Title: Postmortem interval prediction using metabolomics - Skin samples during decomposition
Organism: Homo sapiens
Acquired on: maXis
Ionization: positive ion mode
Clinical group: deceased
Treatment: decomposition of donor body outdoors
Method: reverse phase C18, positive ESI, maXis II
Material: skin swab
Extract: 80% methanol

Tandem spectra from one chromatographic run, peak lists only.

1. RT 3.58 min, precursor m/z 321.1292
strong (>30%): 321.1267
medium (5-30%): 95.0871 105.0682 123.0410 147.0702 161.9944 164.0354 187.0737 201.1581 216.1054 222.0211 225.0302 227.1400 234.1150 245.0492 250.0560 251.1662 263.1230 275.1569 279.1418 279.1635 285.1207 297.1319 303.1599 303.2120 318.9989 319.1687 319.2095

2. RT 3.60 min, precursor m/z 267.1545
strong (>30%): 267.1571
medium (5-30%): 76.9164 123.0807 127.1095 151.0942 151.1112 183.0977 207.1114 237.1446 249.1382 250.1176 251.1729 261.0491 265.1349
weak (<5%): 94.0273 137.1250 151.0089 159.0785 175.1105 181.0844 190.0919 225.1053 232.1028 246.0660 248.1455 250.1552 251.1223 265.1671

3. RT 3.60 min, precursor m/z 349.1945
strong (>30%): 349.1946
medium (5-30%): 147.0769 173.1225 219.1331 225.1438 245.1124 333.2052 347.1877
weak (<5%): 95.0480 106.0333 150.1011 154.0924 167.1066 169.9927 177.0457 204.1041 207.1335 224.0661 242.0476 245.0772 249.1395 264.1460 267.1591 275.1916 277.1429 293.1861 301.1715 330.1975

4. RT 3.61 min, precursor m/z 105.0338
strong (>30%): 105.0320
medium (5-30%): 95.0531

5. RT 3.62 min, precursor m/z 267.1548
strong (>30%): 267.1562
medium (5-30%): 165.0883 166.0772 175.0607 191.0707 193.0032 220.1051 239.0837 248.0669 249.1042 249.1354 249.2027 251.0862 251.1308
weak (<5%): 95.0851 176.1151 180.0545 216.0221 223.0880 231.1419 243.0302 265.2452

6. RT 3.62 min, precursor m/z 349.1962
strong (>30%): 349.1988
medium (5-30%): 96.9712 137.0919 166.0556 186.1266 187.1209 189.0261 192.0374 200.0393 203.0305 211.1288 224.0683 232.1613 262.1326 270.1316 277.0835 313.1395 325.1455 331.2325 333.1962 334.3053 344.2555 345.9024 347.1530
weak (<5%): 209.1051 233.1456 311.1252 347.0597

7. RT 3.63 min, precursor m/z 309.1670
strong (>30%): 97.0661 101.0581 108.9934 109.0656 117.0661 125.0997 135.0826 141.0874 159.0964 165.1271 179.1018 183.0660 197.0511 205.0911 207.1035 217.1472 223.1583 225.1073 249.1561 266.1237 269.2487 287.1124 291.1701 291.2025 292.2271 293.1576 293.2085 307.1935

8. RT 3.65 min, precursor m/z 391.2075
strong (>30%): 389.2550 391.2113
medium (5-30%): 95.0513 100.0408 121.0982 147.0447 164.0822 167.0241 181.0539 187.0653 189.1021 195.1452 201.0026 214.1088 229.0886 233.0753 246.1455 256.9948 261.1003 279.1648 304.7802 331.1158 333.1615 340.1393 371.1400 373.1392 373.1914 389.1878

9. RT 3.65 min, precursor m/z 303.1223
strong (>30%): 105.0312 145.0853 301.0928 301.1460 303.1187
medium (5-30%): 107.0495 166.1175 167.0589 173.0985 179.0664 200.9529 205.0826 229.1951 249.1752 253.0818 257.0842 261.1009 269.2061 281.0210 281.1404 284.1931 288.1181 291.3657 301.1653

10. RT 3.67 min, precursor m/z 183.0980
strong (>30%): 137.1000 159.9662 183.0945
medium (5-30%): 93.0688 122.1008 123.0774 125.0909 127.0749 137.0786 140.9396 141.9586 145.9863 156.9560 159.9474 164.1178 165.0979 177.9737
weak (<5%): 156.9810

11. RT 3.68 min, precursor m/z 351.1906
strong (>30%): 349.1600 349.1885
medium (5-30%): 97.0652 151.0915 159.1122 160.9625 173.1019 179.0671 197.1176 207.0981 207.1464 209.0027 211.0529 211.1260 213.1202 259.1714 275.1492 279.1541 283.0801 290.1316 297.1764 301.1104 307.1838 316.1777 317.1737 333.2021 334.2113 336.0848

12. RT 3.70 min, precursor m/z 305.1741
strong (>30%): 303.1227 305.1745
medium (5-30%): 86.0581 113.0624 143.0628 167.1119 169.1086 170.0660 179.0155 189.0734 234.9854 239.0904 243.1335 250.0540 261.0471 261.1463 261.1828 265.1371 266.1434 269.1741 269.1965 274.1404 283.0175 287.1573 287.1929 288.0944 296.1039 303.0876

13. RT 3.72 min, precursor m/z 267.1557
strong (>30%): 267.1534
medium (5-30%): 93.0701 107.0822 125.0600 125.1056 135.0835 191.1011 207.1029 207.1299 250.1509 251.1650
weak (<5%): 85.0175 121.0951 127.0765 133.1048 139.1191 153.0888 167.1006 169.0404 184.0894 191.0536 191.0711 209.1122 211.1301 222.1477 248.1333 249.1515 265.2725

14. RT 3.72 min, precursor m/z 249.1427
strong (>30%): 249.1394
medium (5-30%): 191.0177 197.0082 203.0718 215.0205 230.1643 231.1452 233.0292 245.0712

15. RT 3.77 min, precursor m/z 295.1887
strong (>30%): 125.0939 209.1182 277.1378 277.1923 293.1036 293.1761
medium (5-30%): 101.0495 107.0854 122.1044 133.0760 139.1092 147.0951 165.1258 189.0995 191.1053 196.9880 197.0151 197.0520 209.0738 210.1288 211.0654 233.2299 259.1748 259.2075 267.0388 275.2054 276.1284 277.2222

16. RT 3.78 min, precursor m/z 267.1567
strong (>30%): 267.1548
medium (5-30%): 91.0524 95.0812 111.0476 160.1122 161.0982 164.1088 167.1089 184.1048 189.1263 191.1061 207.0588 215.0971 226.1154 249.1083 249.1501 251.1307 251.1802
weak (<5%): 149.0274 181.0795 208.1009 237.0754 248.2011 265.2344

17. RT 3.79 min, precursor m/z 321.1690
strong (>30%): 321.1657
medium (5-30%): 208.0871 256.2526 261.1054 319.1225 319.1930
weak (<5%): 90.8948 137.0064 149.0987 162.0264 188.1134 203.0514 203.0754 234.1123 245.0801 246.1009 248.1705 255.0529 262.1197 263.1275 277.1750 303.1875 305.1150 305.1625 318.7280 319.1645

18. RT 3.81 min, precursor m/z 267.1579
strong (>30%): 267.1545
medium (5-30%): 109.1013 149.0894 154.0309 167.1017 173.1047 178.9392 181.1243 193.0825 195.1786 206.0833 216.0509 231.0994 231.1324 247.2261 247.2442 248.1672 249.1453 250.1512 251.1612 265.2570
weak (<5%): 81.0667 101.0619 169.1210 223.1976 235.1640 237.0908 251.1266

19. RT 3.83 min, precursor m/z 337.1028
strong (>30%): 335.1807 337.1028

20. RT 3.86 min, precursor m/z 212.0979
strong (>30%): 105.0317 149.0596
medium (5-30%): 93.0716 99.0433 133.1014 135.0953 150.0615 175.1413 193.1286 193.1556 194.1497
weak (<5%): 95.0858 105.0744 123.0554 135.1147 142.0976 153.1212 194.1232

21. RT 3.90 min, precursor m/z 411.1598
strong (>30%): 411.1633
medium (5-30%): 93.0697 105.0292 125.0384 126.0969 133.0984 140.0644 151.0780 175.0064 197.0215 224.1532 231.0918 251.1633 265.0410 271.1748 291.1187 293.2144 351.1110 351.1370 374.1802 375.2534 380.1885 393.2232 395.2150 409.1634 409.1985 409.2285 409.2705

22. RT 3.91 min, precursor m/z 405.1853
strong (>30%): 163.0728 405.1913
medium (5-30%): 93.0697 119.0847 125.0913 141.0933 149.0616 151.0698 174.1176 175.1581 176.9956 183.1011 207.1404 227.1147 227.1341 233.0857 245.1344 246.1412 262.0961 327.1560 331.0995 337.0991 370.2894 385.1672 385.2161 387.1685 387.2048 403.1748

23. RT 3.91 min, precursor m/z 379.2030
strong (>30%): 95.0479 97.0664 127.1110 155.1074 157.0999 167.0363 167.0883 168.1202 169.0965 173.0615 179.0667 179.1030 229.1025 233.1085 259.1342 283.0790 283.2069 312.1817 319.1339 325.1836 327.2388 337.1440 345.1790 345.2223 352.0448 377.1111 377.1797 377.2289

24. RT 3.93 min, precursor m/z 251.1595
strong (>30%): 251.1593
medium (5-30%): 123.0830 151.0319 169.0463 169.0843 175.0991 183.0626 189.1644 191.1154 205.1505 214.0251 233.1563 234.1411 247.8482 249.1239
weak (<5%): 191.0562 215.0190 232.8996

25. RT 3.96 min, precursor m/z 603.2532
strong (>30%): 365.1340
medium (5-30%): 261.1134 337.1021 366.1363 367.1349 367.1594
weak (<5%): 261.0478 363.1744

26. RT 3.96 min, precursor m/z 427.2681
strong (>30%): 427.2617
medium (5-30%): 425.2460
weak (<5%): 107.0877 115.0376 133.0513 139.0767 175.1073 175.1268 181.1211 190.0696 201.0966 210.0246 225.1054 243.1040 249.1841 267.1426 285.1415 286.0070 288.1596 298.1762 309.1471 312.1739 385.1647 390.2661 393.2308 401.1184 407.2434 425.1771

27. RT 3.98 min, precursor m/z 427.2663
strong (>30%): 427.2623
medium (5-30%): 97.0625 109.0732 133.0529 185.0088 225.1139 234.0805 255.0767 268.1554 320.2186 352.1841 356.2192 379.1323 408.2744 425.1598 425.2093 425.2452
weak (<5%): 123.0435 181.0828 185.9755 233.0633 235.1706 236.1326 283.1532 295.1710 325.1147 351.1869 405.1772

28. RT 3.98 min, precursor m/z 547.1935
strong (>30%): 337.1016
medium (5-30%): 233.0732 234.0874 338.1032

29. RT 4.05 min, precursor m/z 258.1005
strong (>30%): 105.0222 163.0812 164.0796 215.0220 240.1328 258.1016
medium (5-30%): 93.0758 105.0369 106.0392 133.0948 143.0681 147.0367 160.9887 163.0587 164.0431 165.1020 173.0316 178.9930 186.1414 191.0552 197.0058 211.0644 214.9520 240.0567 241.1126 241.1657 247.0139 247.1616

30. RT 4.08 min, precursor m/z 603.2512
strong (>30%): 261.1074 365.1336
medium (5-30%): 262.1087 366.1401

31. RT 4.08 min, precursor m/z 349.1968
strong (>30%): 105.0308 126.0955 141.0592 153.1016 161.0457 163.0749 173.0920 173.1121 175.1114 181.0420 193.0922 193.1666 209.0769 211.1325 223.0561 227.0639 239.1242 263.0788 287.0829 293.1984 305.0907 314.0847 331.1533 332.1740 333.2162 347.1111 347.1474 347.2324

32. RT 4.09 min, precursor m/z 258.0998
strong (>30%): 160.9899 163.0743 164.0814 197.0126 215.0227 240.1299 258.1021
medium (5-30%): 105.0256 117.0891 123.0660 151.0224 173.0480 174.0548 177.0524 179.0011 182.1268 191.0459 197.0826 198.9506 209.0676 216.0196 228.1568 237.0371 239.0467 239.1096 240.0781 241.1383 255.0532

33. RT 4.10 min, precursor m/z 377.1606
strong (>30%): 258.1011
medium (5-30%): 160.9848 178.9991 215.0204 259.1016 277.0789 295.0857 313.0926
weak (<5%): 197.0135

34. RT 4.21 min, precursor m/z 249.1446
strong (>30%): 249.1422
medium (5-30%): 121.0966 125.0934 171.0233 197.0138 201.1702 215.0278 241.0376
weak (<5%): 109.0642 158.0781 160.9803 163.1046 168.1460 205.1239 231.0950 235.8418 246.9909

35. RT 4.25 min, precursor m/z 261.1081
strong (>30%): 261.1078
weak (<5%): 259.0955

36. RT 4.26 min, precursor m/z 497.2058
strong (>30%): 259.0922 261.1073
medium (5-30%): 175.1112 260.0941 262.1109 437.1848
weak (<5%): 495.2125

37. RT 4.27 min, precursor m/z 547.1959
strong (>30%): 337.1052
medium (5-30%): 233.0760 338.1102
weak (<5%): 265.1464

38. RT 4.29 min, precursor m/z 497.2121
strong (>30%): 259.0939 261.1090
medium (5-30%): 262.1149 437.1734
weak (<5%): 259.0545 337.1062 377.1700 495.1772

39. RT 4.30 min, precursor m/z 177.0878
strong (>30%): 177.0880
medium (5-30%): 177.0228 177.0508
weak (<5%): 177.1251

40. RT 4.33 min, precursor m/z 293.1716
strong (>30%): 293.1697
medium (5-30%): 93.0672 105.0725 113.0581 123.0394 125.0987 143.0978 157.0972 167.1421 188.1229 207.1058 209.1175 209.1425 231.2206 234.0783 235.1055 235.1258 236.1166 238.1915 257.2000 267.0702 277.0872 277.1946 277.2230 285.0606 291.1097 291.1431 291.1890

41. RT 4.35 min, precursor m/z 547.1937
strong (>30%): 337.1033
medium (5-30%): 233.0739 234.0811 338.1042
weak (<5%): 261.1075 262.1180

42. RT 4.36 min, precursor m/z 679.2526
strong (>30%): 337.1057 365.1339
medium (5-30%): 338.1117 366.1367
weak (<5%): 367.1681

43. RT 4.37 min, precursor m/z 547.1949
strong (>30%): 337.1049
medium (5-30%): 233.0783 338.1080 339.1144

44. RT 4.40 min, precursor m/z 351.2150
strong (>30%): 351.2101
medium (5-30%): 349.1582 349.2014
weak (<5%): 95.0461 99.0866 105.0266 122.0878 147.0681 149.0646 150.1417 157.1036 191.1283 195.1626 209.1173 211.0160 213.0849 219.1782 224.0883 227.1732 234.1248 235.1574 251.1246 279.1054 289.1516 295.2336 331.2263 333.1462 333.2097

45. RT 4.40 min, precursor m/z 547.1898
strong (>30%): 337.1039
medium (5-30%): 233.0808 261.1026 335.1790 338.1044
weak (<5%): 307.1956

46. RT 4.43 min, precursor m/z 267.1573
strong (>30%): 81.0685 125.0989 165.1254 184.9697 196.0865 223.1801 231.1456 249.1365 249.1585 249.1908 253.1797
medium (5-30%): 137.1030 247.2003 250.1547 251.7425 264.3280

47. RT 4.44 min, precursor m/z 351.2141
strong (>30%): 351.2118
medium (5-30%): 349.2034 349.2297
weak (<5%): 161.1411 163.0669 165.1620 195.0894 211.0945 213.0145 223.1043 224.1018 248.9183 251.1138 251.1354 257.1708 275.1583 277.2074 283.0267 283.1840 286.0360 314.2009 315.1625 327.1262 333.1681 333.1949 335.2270 349.1407 349.1653

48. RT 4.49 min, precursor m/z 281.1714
strong (>30%): 106.0384 109.0971 149.0543 159.0822 165.1310 166.1314 173.1283 177.1514 179.0628 181.1431 183.0973 185.1594 211.0912 217.1641 245.2311 247.2381 262.1846 263.0989 263.1563 263.2071 264.2067 265.1470 265.2462 267.9847 279.1537 279.1928 279.2431
medium (5-30%): 209.1759

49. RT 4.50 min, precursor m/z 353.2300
strong (>30%): 351.2113
medium (5-30%): 121.0629 135.1113 155.0723 169.0799 183.1076 187.0936 190.1200 191.1177 197.0861 215.0178 216.0190 229.0641 233.0768 235.1274 262.1435 292.1162 293.2112 315.1817 319.1899 319.2120 324.1559 331.2235 335.2141 335.2617 337.2358 351.0705 351.1493

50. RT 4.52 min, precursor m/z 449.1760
strong (>30%): 449.1775
medium (5-30%): 181.0828 191.0605 227.1250 229.0754 237.1422 241.1377 259.1632 273.1724 291.1485 301.1295 333.0886 335.2135 429.2436 433.2448 447.1770 447.2690
weak (<5%): 157.1170 192.7724 201.1238 247.0293 261.0418 277.1935 281.1370 383.1391 389.2507 400.1177 429.1995

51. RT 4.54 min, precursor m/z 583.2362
strong (>30%): 583.2327
medium (5-30%): 161.1019 169.1019 201.1224 202.1148 250.1505 261.1138 261.1581 267.1350 267.1621 276.2009 283.1448 337.1020 343.1488 354.2505 365.1426 403.1634 463.2003 465.1891 465.2440 475.2997 523.1920 523.2242 524.2136 580.3475 581.2601 581.3026 581.3459
